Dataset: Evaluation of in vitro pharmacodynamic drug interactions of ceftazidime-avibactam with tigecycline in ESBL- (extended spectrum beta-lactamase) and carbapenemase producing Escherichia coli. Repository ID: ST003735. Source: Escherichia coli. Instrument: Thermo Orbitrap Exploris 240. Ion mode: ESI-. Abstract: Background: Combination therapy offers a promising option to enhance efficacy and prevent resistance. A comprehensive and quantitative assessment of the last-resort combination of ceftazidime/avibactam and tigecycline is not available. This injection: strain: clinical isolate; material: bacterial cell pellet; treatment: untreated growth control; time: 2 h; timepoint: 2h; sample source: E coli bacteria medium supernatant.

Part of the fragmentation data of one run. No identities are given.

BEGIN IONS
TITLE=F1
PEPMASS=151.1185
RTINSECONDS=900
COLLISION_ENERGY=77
75.996 4
78.071 4
87.951 4
151.119 100
END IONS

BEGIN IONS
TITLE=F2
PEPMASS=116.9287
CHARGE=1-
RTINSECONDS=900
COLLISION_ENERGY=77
73.030 10
99.926 38
116.929 100
END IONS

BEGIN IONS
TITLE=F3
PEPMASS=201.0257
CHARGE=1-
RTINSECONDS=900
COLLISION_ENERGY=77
59.014 100
71.616 7
79.514 6
91.435 7
157.035 7
201.027 9
END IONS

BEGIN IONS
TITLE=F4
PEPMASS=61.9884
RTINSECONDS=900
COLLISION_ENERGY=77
45.993 7
61.988 100
END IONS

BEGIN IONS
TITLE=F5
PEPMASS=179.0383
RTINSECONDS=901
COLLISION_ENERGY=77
43.742 21
54.295 22
56.337 20
70.111 17
72.270 21
72.696 21
96.970 21
101.753 23
110.806 22
136.100 100
END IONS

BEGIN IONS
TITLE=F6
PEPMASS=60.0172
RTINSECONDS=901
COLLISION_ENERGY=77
60.017 100
END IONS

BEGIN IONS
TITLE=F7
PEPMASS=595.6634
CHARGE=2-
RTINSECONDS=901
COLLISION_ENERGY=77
147.526 12
158.925 100
176.936 21
204.250 12
272.956 39
305.017 15
323.031 25
384.985 43
402.996 36
442.194 23
603.263 52
717.976 12
788.333 43
1082.557 15
END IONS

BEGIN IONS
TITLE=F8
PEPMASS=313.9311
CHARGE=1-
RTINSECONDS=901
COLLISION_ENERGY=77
56.941 11
61.988 100
93.638 12
END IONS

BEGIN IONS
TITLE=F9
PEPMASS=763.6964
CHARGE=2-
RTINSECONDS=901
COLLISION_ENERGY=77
152.996 59
604.330 33
653.671 100
687.567 37
713.680 76
1181.600 45
1191.039 39
1402.140 39
END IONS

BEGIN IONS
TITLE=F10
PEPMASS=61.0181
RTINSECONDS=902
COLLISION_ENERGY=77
61.018 100
END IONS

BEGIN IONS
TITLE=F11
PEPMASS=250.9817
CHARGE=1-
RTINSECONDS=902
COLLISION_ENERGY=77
53.146 97
89.211 100
95.489 99
END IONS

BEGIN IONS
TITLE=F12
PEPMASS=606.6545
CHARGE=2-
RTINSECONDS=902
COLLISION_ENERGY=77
158.925 100
315.047 70
323.025 77
973.236 74
END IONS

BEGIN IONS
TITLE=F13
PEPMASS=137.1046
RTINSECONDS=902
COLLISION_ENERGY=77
41.977 12
99.926 19
137.105 100
END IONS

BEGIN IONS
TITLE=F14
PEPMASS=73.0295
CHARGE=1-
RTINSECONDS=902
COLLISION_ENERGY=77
73.030 100
END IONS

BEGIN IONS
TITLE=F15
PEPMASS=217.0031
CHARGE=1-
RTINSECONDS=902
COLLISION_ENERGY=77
59.014 100
72.044 5
107.928 4
174.992 29
END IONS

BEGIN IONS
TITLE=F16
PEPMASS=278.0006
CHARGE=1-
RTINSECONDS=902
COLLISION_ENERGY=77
61.988 100
109.105 82
150.992 88
177.967 86
END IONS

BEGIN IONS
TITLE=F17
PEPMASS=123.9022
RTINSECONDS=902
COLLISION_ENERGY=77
73.874 11
94.030 16
119.060 13
123.903 100
END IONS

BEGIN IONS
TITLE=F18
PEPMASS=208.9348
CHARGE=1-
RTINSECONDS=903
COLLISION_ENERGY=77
47.659 85
52.169 96
65.558 78
76.323 90
79.328 77
151.119 100
END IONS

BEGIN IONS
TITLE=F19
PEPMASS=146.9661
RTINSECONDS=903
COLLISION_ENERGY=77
42.319 3
51.752 3
61.988 100
106.639 4
121.707 4
128.409 3
END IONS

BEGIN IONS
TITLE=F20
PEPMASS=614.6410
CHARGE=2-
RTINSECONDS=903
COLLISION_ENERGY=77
144.128 82
231.468 99
723.644 97
1189.946 100
END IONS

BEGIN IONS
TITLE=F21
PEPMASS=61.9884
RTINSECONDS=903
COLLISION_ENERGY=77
45.994 7
61.988 100
END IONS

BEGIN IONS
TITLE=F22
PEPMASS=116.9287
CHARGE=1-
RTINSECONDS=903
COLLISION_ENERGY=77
73.029 6
99.009 2
99.926 33
116.929 100
END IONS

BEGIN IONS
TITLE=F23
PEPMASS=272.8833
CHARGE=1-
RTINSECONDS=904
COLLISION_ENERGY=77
82.923 5
99.926 44
109.931 6
116.929 100
147.133 6
165.049 5
194.037 5
252.281 6
272.883 8
END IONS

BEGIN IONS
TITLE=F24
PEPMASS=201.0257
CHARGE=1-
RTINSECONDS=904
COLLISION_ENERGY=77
48.022 5
59.014 100
88.881 5
201.025 5
END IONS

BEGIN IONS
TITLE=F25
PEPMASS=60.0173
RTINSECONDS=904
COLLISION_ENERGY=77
60.017 100
END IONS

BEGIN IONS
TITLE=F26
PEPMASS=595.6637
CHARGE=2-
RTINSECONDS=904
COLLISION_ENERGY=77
158.925 100
176.937 16
181.098 12
272.958 38
305.020 17
323.029 21
384.987 32
402.994 42
442.194 33
595.662 11
603.263 51
604.268 14
788.329 50
789.333 15
END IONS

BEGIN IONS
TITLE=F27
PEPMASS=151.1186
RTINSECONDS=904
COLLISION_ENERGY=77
41.750 6
54.791 6
80.586 7
119.894 6
144.415 8
151.119 100
END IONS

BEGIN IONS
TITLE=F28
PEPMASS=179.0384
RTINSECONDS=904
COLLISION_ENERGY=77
67.103 23
81.719 22
85.969 21
109.840 27
112.804 24
119.100 33
136.100 100
END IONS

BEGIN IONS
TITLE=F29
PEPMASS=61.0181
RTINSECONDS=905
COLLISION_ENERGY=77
61.018 100
END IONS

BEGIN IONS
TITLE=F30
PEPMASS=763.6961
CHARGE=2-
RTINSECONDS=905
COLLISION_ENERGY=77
152.996 44
632.663 18
653.666 100
713.691 56
END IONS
